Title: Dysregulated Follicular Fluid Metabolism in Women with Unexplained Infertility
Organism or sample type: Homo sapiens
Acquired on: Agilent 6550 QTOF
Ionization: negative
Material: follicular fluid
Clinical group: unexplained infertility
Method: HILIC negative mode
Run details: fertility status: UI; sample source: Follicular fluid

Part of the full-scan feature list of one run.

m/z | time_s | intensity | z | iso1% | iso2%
558.195 | 1254 | 9.9e2 | - | - | -
926.023 | 1254 | 9.2e2 | - | - | -
555.002 | 1254 | 9.2e2 | - | - | -
948.026 | 1254 | 9.1e2 | - | - | -
788.013 | 1254 | 9.0e2 | - | - | -
994.030 | 1254 | 9.0e2 | - | - | -
854.014 | 1254 | 8.4e2 | - | - | -
899.014 | 1258 | 1.5e3 | - | - | -
943.019 | 1258 | 1.5e3 | 1 | 64 | -
999.032 | 1258 | 1.4e3 | - | - | -
827.019 | 1258 | 1.3e3 | - | - | -
987.028 | 1258 | 1.3e3 | - | - | -
879.016 | 1258 | 1.3e3 | 1 | 66 | 99
931.026 | 1258 | 1.3e3 | - | - | -
847.014 | 1258 | 1.3e3 | 1 | 73 | -
933.022 | 1258 | 1.3e3 | 1 | 66 | 96
707.007 | 1258 | 1.3e3 | - | - | -
981.029 | 1258 | 1.3e3 | - | - | -
887.006 | 1258 | 1.2e3 | - | - | -
777.009 | 1258 | 1.2e3 | - | - | -
631.000 | 1258 | 1.2e3 | - | - | -
779.010 | 1258 | 1.2e3 | - | - | -
953.019 | 1258 | 1.2e3 | 1 | 69 | -
807.008 | 1258 | 1.2e3 | - | - | -
334.994 | 1258 | 1.1e3 | - | - | -
575.000 | 1258 | 1.1e3 | - | - | -
924.024 | 1258 | 1.1e3 | - | - | -
747.012 | 1258 | 1.1e3 | - | - | -
600.998 | 1258 | 1.0e3 | - | - | -
956.029 | 1258 | 7.6e2 | - | - | -
206.986 | 1261 | 1.7e3 | - | - | -
937.018 | 1261 | 1.6e3 | - | - | -
833.010 | 1261 | 1.5e3 | - | - | -
949.021 | 1261 | 1.4e3 | - | - | -
975.028 | 1261 | 1.4e3 | 1 | 60 | 101
965.024 | 1261 | 1.4e3 | - | - | -
861.012 | 1261 | 1.4e3 | - | - | -
985.031 | 1261 | 1.3e3 | - | - | -
909.017 | 1261 | 1.3e3 | 1 | 61 | -
280.982 | 1261 | 1.3e3 | - | - | -
